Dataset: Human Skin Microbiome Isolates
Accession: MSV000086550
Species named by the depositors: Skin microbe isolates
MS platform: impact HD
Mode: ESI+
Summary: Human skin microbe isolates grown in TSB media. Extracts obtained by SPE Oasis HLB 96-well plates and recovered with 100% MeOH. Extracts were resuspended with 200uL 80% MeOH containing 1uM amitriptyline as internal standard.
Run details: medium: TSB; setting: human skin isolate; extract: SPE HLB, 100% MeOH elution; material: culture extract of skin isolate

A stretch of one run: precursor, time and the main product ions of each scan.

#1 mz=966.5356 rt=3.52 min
strong (>30%): 360.1839
medium (5-30%): 361.1869 508.2737 409.2024 263.1268 607.3433 381.2065 509.2757 480.2778
weak (<5%): 410.2055 169.1145 362.1896 459.2558

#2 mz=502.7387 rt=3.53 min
strong (>30%): 502.7383 429.2024 120.0573 407.1884 429.7041 420.1989 167.0621
medium (5-30%): 407.6909 358.6605 480.7266 396.6935 380.6726 287.1279 371.6713 420.7010 481.2251 70.0366 302.1378 263.1258 430.2023 397.1962 381.1769 474.1967 493.7330 349.6562 351.1939 121.0622 498.7258 408.1913 384.1858 323.1588 359.1606 217.1171 372.1693 360.1808 183.1315

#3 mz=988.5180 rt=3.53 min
strong (>30%): 988.5172
medium (5-30%): 360.1839 361.1882 960.4547
weak (<5%): 263.1251 189.0708 508.2757 961.4572 841.4467 409.1995 509.2772 944.4910 607.3446 962.4581 842.4437 120.0572 127.0644 601.3332 381.2061 226.1037 244.1166 945.4811 171.0600 480.2707 478.2586 629.3290 776.4280 362.1838 970.5072 410.2076 459.2610 323.1597 750.8343 136.0566 86.0699 129.0811

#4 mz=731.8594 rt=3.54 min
strong (>30%): 263.1265
medium (5-30%): 226.1400 264.1292 714.3843 217.1182 340.1235 166.0667 70.0359 622.0289 715.3870
weak (<5%): 326.1615 209.0768 585.3391 644.0110 459.2030 487.1983 245.1143 389.2109 227.1422 130.9792

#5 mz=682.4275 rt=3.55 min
strong (>30%): 231.1559 185.1469 510.7996 211.1291 86.0696 511.3005 183.1317 441.3011 229.1397 567.3423 213.1438 324.2188 567.8447 404.7186
medium (5-30%): 461.2658 70.0363 462.2690 623.8863 461.7663 624.3868 245.1155 553.3461 517.8062 553.8472 511.8023 448.2738 568.3457 232.1583 447.2668 186.1502 442.3060 682.4271 405.2208 462.7751 270.1698 518.3102

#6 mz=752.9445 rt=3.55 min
strong (>30%): 360.1836 263.1265
medium (5-30%): 361.1869 264.1295 751.4359
weak (<5%): 638.3513 459.2565

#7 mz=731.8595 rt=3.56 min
strong (>30%): 263.1265
medium (5-30%): 622.0277 226.1402 377.0112 217.1179 714.3824 166.0669 264.1298 70.0366 130.9792 644.0128 148.9921 360.1838 169.1144 409.2000 715.3813 209.0769 129.0798 167.0040 340.1222 326.1625 245.1049
weak (<5%): 389.2144 487.1953 155.0619 244.1149 181.0783 459.2010 585.3372 218.1227 386.0134 508.2715 630.3223 381.2071 227.1426 602.0294

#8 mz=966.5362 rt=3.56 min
strong (>30%): 360.1841
medium (5-30%): 361.1860 508.2729 263.1264 409.2022 607.3440 480.2764 509.2767 381.2025
weak (<5%): 410.2011 362.1894 70.0366 171.0580 310.1277

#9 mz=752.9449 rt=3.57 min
strong (>30%): 360.1837 263.1266
medium (5-30%): 361.1870 264.1295 751.4373
weak (<5%): 638.3499 362.1896

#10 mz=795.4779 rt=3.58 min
strong (>30%): 795.4766 231.1555 441.3020 280.1544 211.1284 393.2437 326.1618 183.1316 86.0697 439.2497 199.0911
medium (5-30%): 227.0878 478.2633 421.2382 680.3943 680.8949 209.0771 324.2187 308.1498 736.9367 737.4388 496.2726 566.3163 614.8442 566.8187 70.0364 169.1150 197.1118 552.3195 442.3073 615.3474 671.3887 681.3984 623.8513 575.3228 72.0521

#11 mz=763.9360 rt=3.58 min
strong (>30%): 360.1835 707.3931 707.8937
medium (5-30%): 263.1269 361.1877 763.9360 211.1287 183.1315 708.3963 70.0360 382.1674 708.8981
weak (<5%): 658.8660 126.0325 308.1856 86.0691 212.1319 264.1303 459.2545

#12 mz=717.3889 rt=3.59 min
strong (>30%): 245.0998 409.2022 583.3227 508.2734
medium (5-30%): 381.2059 169.1147 584.3262 310.1299 455.2622 480.2771 509.2762 342.1733 410.2042 607.3442 246.1027 682.3924 189.0697 382.2101 292.1183 472.2894 296.1871 70.0367 555.3304 456.2637 608.3472
weak (<5%): 355.1526 197.1118 268.1898 486.2685 585.3295 427.2643 481.2826 683.3972 170.1184 217.1174 120.0577

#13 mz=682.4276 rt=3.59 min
strong (>30%): 231.1552 211.1279 360.1836 185.1469 263.1267 510.7999 86.0696 511.3000 183.1321 441.3033 213.1429 567.3419 324.2187 361.1874
medium (5-30%): 245.1164 462.2676 229.1402 70.0367 232.1592 461.2627 404.7206 623.8841 455.2603 567.8412 169.1133 568.3466 511.7999 72.0521 553.3411 442.3066 454.2525 197.1138 461.7669 136.0548 342.1736 654.3697

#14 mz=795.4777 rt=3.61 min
strong (>30%): 231.1561 795.4766 441.3029 211.1286 326.1618 280.1546 199.0914 393.2437 183.1314 86.0691 227.0884 680.3918 478.2616 439.2507 680.8959
medium (5-30%): 324.2191 421.2399 566.3186 308.1521 209.0780 169.1148 737.4363 496.2734 566.8173 197.1124 70.0363 614.8446 736.9354 615.3447 442.3055 671.3869 72.0525 189.0693 552.3217 623.8501 411.2530

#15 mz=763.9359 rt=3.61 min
strong (>30%): 360.1841 707.3931 707.8930
medium (5-30%): 263.1266 211.1287 763.9355 183.1310 361.1873 708.3946 70.0361 382.1656 264.1286 708.8968 86.0693
weak (<5%): 658.8650 308.1866 126.0319 362.1922 527.7957

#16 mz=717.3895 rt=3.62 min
strong (>30%): 245.0997 409.2019 583.3231 508.2746 169.1144
medium (5-30%): 189.0686 381.2066 584.3210 70.0363 509.2734 455.2593 410.2054 607.3457 246.1025 480.2778 86.0697 310.1299 120.0572 342.1702 382.2079 360.1844 171.0572 217.1178 263.1256 555.3283 197.1118 129.0801 229.1402 427.2631 472.2855 211.1279 268.1889 585.3184 195.0943 296.1860 148.0413

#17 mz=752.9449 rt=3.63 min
strong (>30%): 360.1839 263.1268
medium (5-30%): 361.1870 264.1299
weak (<5%): 751.4371 638.3508 362.1892

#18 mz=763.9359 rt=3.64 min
strong (>30%): 360.1840 707.3915 707.8936
medium (5-30%): 263.1264 361.1877 211.1284 708.3965 763.9355 183.1316 70.0362 708.8931 126.0335
weak (<5%): 86.0698 382.1681 264.1284 189.0694 212.1303 527.7992 362.1886 195.0987 659.3684 308.1876 184.1357

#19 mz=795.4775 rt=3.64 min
strong (>30%): 231.1548 86.0694 211.1285 795.4777 280.1536 441.3031 393.2450 680.3912 199.0906 183.1317 326.1640 263.1270 227.0877 439.2507 120.0573 360.1863 171.0461 680.8939 209.0777 70.0369 566.3153 324.2213 442.3064 478.2611 308.1481 189.0692 496.2710
medium (5-30%): 566.8168 421.2415 169.1136 614.8434 567.3171 72.0512 129.0800 197.1135 737.4305

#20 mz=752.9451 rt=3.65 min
strong (>30%): 360.1841 263.1269
medium (5-30%): 361.1868 264.1299
weak (<5%): 751.4382 638.3528 70.0361 211.1284 459.2550 183.1318

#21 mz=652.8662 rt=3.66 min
strong (>30%): 409.2022 508.2727 583.3218 381.2063 169.1145 455.2610 342.1720 116.0470 310.1302
medium (5-30%): 410.2048 584.3234 245.1026 509.2761 480.2766 226.1036 227.0876 607.3430 197.1113 427.2652 292.1177 120.0579 70.0359 555.3287 296.1873 472.2896 86.0692 343.1761 242.1370 268.1886 382.2110 456.2650 358.2044 217.1170 608.3482 101.0454 395.2576

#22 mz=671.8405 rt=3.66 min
strong (>30%): 671.8396 623.3126 623.8151
medium (5-30%): 614.8036 624.3178 600.3105 600.8091 183.1318 536.2785 536.7776 211.1290 70.0357 614.3064 601.3074 479.7374 559.2870 615.3060 517.2715 632.9951 480.2365 550.2817 633.3328 559.7836 537.2856 169.1155 517.7706 663.3286 633.6675 86.0696 558.7889 493.7360 565.8000 229.1389
weak (<5%): 263.1245 601.8049 602.3002

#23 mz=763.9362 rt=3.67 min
strong (>30%): 360.1842 189.0702 263.1266 707.3912 707.8932
medium (5-30%): 361.1860 183.1316 211.1286 708.3921 763.9359 70.0361 86.0691 708.8942 171.0576 264.1303 382.1650 226.1044 129.0786 452.2834 622.0318 120.0575 584.3347 212.1303 195.0962 86.0324 190.0738 353.2079 126.0323 244.1142 583.3269 362.1892
weak (<5%): 761.3737 296.1883 284.1152 698.3898 169.1171

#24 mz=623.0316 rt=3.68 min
strong (>30%): 540.0036 623.0314 477.9854 558.0148
medium (5-30%): 393.9640 475.9900 455.9830 413.9709 331.9445 415.9669 541.0078 351.9523 289.9323 457.9792 269.9247 290.9161 287.9366 353.9482 395.9600
weak (<5%): 291.9281 333.9400 311.9374 373.9568 478.9831 125.9688 329.9484 274.9200 309.9415 352.9368 349.9560 391.9684

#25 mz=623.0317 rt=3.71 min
strong (>30%): 540.0037 623.0317 477.9852 558.0146
medium (5-30%): 393.9636 475.9893 455.9834 413.9707 415.9662 331.9453 351.9515 541.0078 289.9323 457.9785 353.9479 287.9362 395.9598 329.9486 269.9248
weak (<5%): 290.9156 373.9566 311.9377 333.9409 478.9839 125.9682 291.9277 309.9402 352.9372 391.9684 349.9561 411.9740

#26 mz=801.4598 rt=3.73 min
strong (>30%): 437.1986 169.1136 409.2009 342.2297 338.1254 183.1320
medium (5-30%): 70.0361 211.1275 197.1119 86.0692 607.3025 120.0572 550.2786 681.9163 592.9590 189.0702 129.0798 155.0612 263.1286 229.1400 360.1839 171.0565 227.0914 683.3941 593.2997 127.0655 212.1310 170.1185 438.1975 593.6251 209.0791 583.3420 615.8671 310.2056 201.1078 343.2303

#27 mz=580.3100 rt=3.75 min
strong (>30%): 169.1151 86.0697 231.1559 70.0365 424.2073 500.2825 118.0628
medium (5-30%): 195.0599 197.1115 213.0709 167.0629 338.1256 433.8721 241.0677 478.2289 499.2404

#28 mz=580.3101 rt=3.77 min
strong (>30%): 169.1142 86.0695 70.0361 231.1559 118.0632 424.2056 197.1119
medium (5-30%): 213.0713 195.0596 167.0626 338.1255 500.2823 72.0528 241.0679 183.1308 478.2280 263.1270

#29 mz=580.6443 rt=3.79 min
strong (>30%): 169.1145 86.0696 70.0361 231.1556 197.1111 195.0602 424.2057 118.0636 263.1286
medium (5-30%): 213.0711 167.0624 170.1197 241.0685 120.0589 183.1338 110.0484 424.8764

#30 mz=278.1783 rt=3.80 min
strong (>30%): 191.0682 233.1180 218.0935 117.0464 205.0847 105.0452 91.0279 155.0655 179.0672 204.0765 278.1782 178.0596 203.0693
medium (5-30%): 129.0476 192.0738 193.0834 115.0305 217.0858 141.0490 234.1211 219.0967 206.0883 190.0605 231.1024 207.0997 84.0538
weak (<5%): 153.0497 118.0498 156.0690 103.0290 106.0486 128.0391 180.0709 165.0509
